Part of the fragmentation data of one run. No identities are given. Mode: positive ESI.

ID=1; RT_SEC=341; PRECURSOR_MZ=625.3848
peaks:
89.0582=109
133.0844=123
171.1360=424
172.1380=71
177.1103=57
195.1350=198
281.1703=77
325.1980=32
455.9784=34
477.9837=43
539.9970=133
558.0142=37
622.0183=999
623.0183=309
//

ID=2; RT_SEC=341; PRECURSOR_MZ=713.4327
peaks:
87.0430=72
89.0589=181
133.0842=519
155.0690=78
171.1366=999
172.1394=134
177.1094=258
195.1359=171
281.1711=161
323.2537=86
325.1952=72
375.1964=62
437.2285=68
481.2526=87
//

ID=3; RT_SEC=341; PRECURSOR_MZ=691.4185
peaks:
87.0429=50
89.0582=111
127.1098=45
133.0841=318
155.0678=41
171.1361=999
172.1382=90
177.1110=161
195.1362=62
217.1028=43
287.1410=37
331.1697=62
393.1997=41
481.2515=43
//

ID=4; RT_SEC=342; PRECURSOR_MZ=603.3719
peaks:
87.0426=151
89.0588=291
111.0415=63
133.0829=346
149.1336=55
171.1360=999
172.1397=129
177.1115=135
195.1350=148
243.1191=68
261.1266=57
287.1460=64
323.2539=62
419.2253=61
//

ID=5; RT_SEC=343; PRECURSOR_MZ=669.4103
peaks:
87.0430=60
89.0586=142
127.1109=51
133.0845=332
139.0740=46
155.0700=52
171.1362=999
172.1387=114
177.1122=123
195.1347=198
239.1447=46
243.1206=46
281.1716=82
437.2236=47
//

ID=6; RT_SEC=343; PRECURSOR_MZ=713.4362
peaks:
89.0577=220
133.0842=403
151.1462=49
171.1362=999
172.1400=153
177.1098=169
195.1349=392
221.1353=56
281.1715=270
283.1736=51
323.2547=135
325.1985=138
437.2292=49
481.2551=63
//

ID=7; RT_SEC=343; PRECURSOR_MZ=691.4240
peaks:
87.0432=41
89.0580=160
131.0685=44
133.0849=255
155.0688=41
171.1367=999
172.1395=108
177.1105=128
195.1334=43
287.1445=48
323.2549=83
331.1700=49
437.2296=41
481.2562=50
//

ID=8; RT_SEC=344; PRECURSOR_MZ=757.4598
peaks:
89.0581=241
131.0678=65
133.0843=520
155.0676=66
171.1355=999
172.1386=87
177.1109=198
195.1363=384
279.2276=84
281.1716=192
323.2548=240
324.2577=68
325.1979=117
739.4328=64
//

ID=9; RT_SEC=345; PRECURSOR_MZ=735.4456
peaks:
87.0428=98
89.0583=240
133.0842=357
171.1359=999
172.1393=97
177.1101=146
243.1212=58
279.2296=114
323.2518=220
324.2562=67
331.1700=52
437.2287=54
481.2534=54
525.2823=48
//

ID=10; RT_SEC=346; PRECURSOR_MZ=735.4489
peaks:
87.0434=41
89.0588=183
127.1118=38
133.0849=365
171.1360=999
172.1397=101
177.1104=111
221.1353=39
239.1453=42
243.1182=51
279.2278=108
287.1451=57
323.2541=294
324.2589=71
//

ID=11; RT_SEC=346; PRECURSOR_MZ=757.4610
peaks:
87.0432=62
89.0578=186
111.0422=58
133.0840=436
137.0582=59
171.1360=999
172.1401=94
177.1102=205
279.2291=157
287.1479=96
323.2530=577
324.2546=88
331.1706=77
375.1969=70
//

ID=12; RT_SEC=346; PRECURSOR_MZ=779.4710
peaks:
87.0426=91
89.0584=242
133.0842=591
134.0880=85
171.1363=999
172.1396=123
177.1104=270
279.2279=174
283.1717=72
287.1452=108
323.2550=801
324.2570=142
327.1999=70
331.1711=74
//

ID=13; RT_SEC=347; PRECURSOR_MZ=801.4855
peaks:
89.0584=450
131.0683=82
133.0844=700
137.0586=91
155.0695=80
171.1363=948
172.1408=106
175.0954=80
177.1110=306
243.1183=82
279.2285=359
287.1460=92
323.2534=999
324.2587=270
//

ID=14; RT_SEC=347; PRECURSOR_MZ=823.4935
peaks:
87.0419=73
89.0582=267
133.0844=681
155.0695=92
171.1365=618
172.1404=82
177.1108=290
221.1354=89
279.2289=300
280.2341=79
323.2550=999
324.2578=201
331.1712=75
481.2531=79
//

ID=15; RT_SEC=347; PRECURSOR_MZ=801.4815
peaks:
87.0416=68
89.0585=336
131.0701=68
133.0848=553
171.1368=732
172.1381=76
177.1102=307
261.2195=83
279.2281=268
287.1451=114
323.2544=999
324.2574=244
331.1702=99
481.2525=70
//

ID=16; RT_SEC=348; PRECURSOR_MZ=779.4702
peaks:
89.0589=256
131.0683=67
133.0847=610
134.0876=68
171.1365=825
177.1105=258
221.1372=68
279.2294=327
280.2303=81
287.1435=80
323.2538=999
324.2568=224
331.1708=76
375.1951=66
//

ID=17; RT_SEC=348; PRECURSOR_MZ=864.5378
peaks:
87.0439=77
89.0582=214
133.0850=505
171.1355=249
175.0947=68
177.1107=274
221.1361=65
279.2286=280
280.2304=82
283.1705=73
287.1476=70
323.2547=999
324.2579=294
331.1709=66
//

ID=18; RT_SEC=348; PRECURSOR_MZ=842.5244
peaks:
89.0586=254
133.0845=450
171.1356=253
177.1110=179
239.1473=52
261.2185=53
279.2297=270
280.2349=53
283.1727=53
305.2443=63
323.2549=999
324.2589=265
331.1706=69
375.1962=52
//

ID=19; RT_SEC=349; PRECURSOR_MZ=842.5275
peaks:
87.0427=76
89.0587=194
131.0695=51
133.0841=402
171.1366=162
175.0954=48
177.1110=147
261.2184=52
279.2294=260
280.2340=69
305.2465=47
323.2543=999
324.2586=236
375.1992=51
//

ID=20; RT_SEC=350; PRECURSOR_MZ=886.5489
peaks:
89.0584=199
133.0846=407
134.0867=47
171.1367=75
177.1094=204
221.1371=45
261.2183=46
279.2301=235
280.2339=57
305.2443=55
323.2545=999
324.2589=228
327.1968=50
375.1952=51
//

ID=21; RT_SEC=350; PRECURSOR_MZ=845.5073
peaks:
87.0427=63
89.0590=158
133.0842=410
171.1371=128
177.1105=188
199.0944=48
239.1467=52
279.2294=221
280.2302=64
305.2417=62
323.2545=999
324.2577=221
331.1721=80
525.2775=53
//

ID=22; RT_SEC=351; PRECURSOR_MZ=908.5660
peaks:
87.0424=53
89.0581=216
133.0845=379
155.0684=51
177.1106=215
221.1341=70
261.2180=53
279.2283=206
280.2322=53
305.2427=61
321.2411=50
323.2546=999
324.2585=276
327.1964=58
//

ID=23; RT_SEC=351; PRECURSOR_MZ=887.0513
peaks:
87.0426=52
89.0593=216
113.0953=56
133.0847=448
137.0566=49
171.1354=48
177.1105=201
279.2280=187
305.2438=51
321.2401=91
323.2540=999
324.2570=213
331.1698=49
419.2212=57
//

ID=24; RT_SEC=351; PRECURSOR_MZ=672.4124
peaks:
87.0425=88
89.0588=455
109.1005=110
133.0850=748
171.1351=198
177.1096=286
261.2195=141
279.2293=362
323.2541=999
324.2583=279
393.2058=100
481.2557=101
525.2803=189
569.3102=112
//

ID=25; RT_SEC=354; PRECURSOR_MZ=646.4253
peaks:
89.0582=82
133.0846=144
171.1366=999
172.1402=134
177.1100=53
323.2556=94
646.4180=77
//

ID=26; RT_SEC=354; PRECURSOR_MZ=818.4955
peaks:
89.0592=185
133.0843=651
171.1359=999
172.1389=116
175.0943=84
177.1091=144
221.1330=77
277.2143=84
287.1427=85
321.2390=185
323.2549=447
324.2570=96
327.1994=78
818.4849=316
//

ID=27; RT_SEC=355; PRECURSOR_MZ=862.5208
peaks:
87.0429=103
89.0581=200
133.0853=398
171.1367=999
172.1396=106
177.1106=229
199.0954=72
221.1393=65
279.2285=74
321.2377=162
323.2547=465
324.2595=89
845.4904=57
862.5115=330
//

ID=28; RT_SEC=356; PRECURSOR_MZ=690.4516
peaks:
89.0592=115
131.0677=30
133.0848=213
155.0703=34
171.1371=999
172.1395=160
177.1108=99
323.2569=109
324.2588=31
481.2570=36
690.4582=74
//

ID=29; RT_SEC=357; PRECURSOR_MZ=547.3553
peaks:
89.0574=180
95.0831=90
111.0424=135
121.0997=128
133.0856=284
147.1156=90
155.0695=115
171.1365=310
172.1393=93
177.1105=134
279.2305=253
280.2339=82
323.2552=999
324.2581=212
//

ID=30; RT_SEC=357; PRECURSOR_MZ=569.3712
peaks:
89.0592=151
99.0785=107
111.0426=126
121.1005=100
133.0848=354
155.0699=110
171.1388=107
173.0792=91
177.1093=137
261.2192=112
279.2290=318
280.2346=88
323.2554=999
324.2589=240
//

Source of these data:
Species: Leptospira
MS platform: maXis
Medium: minimal medium (MM)
Method: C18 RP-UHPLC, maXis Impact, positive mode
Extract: 10 mL culture volume extracted
Keywords: seed grants, leptospira
Accession: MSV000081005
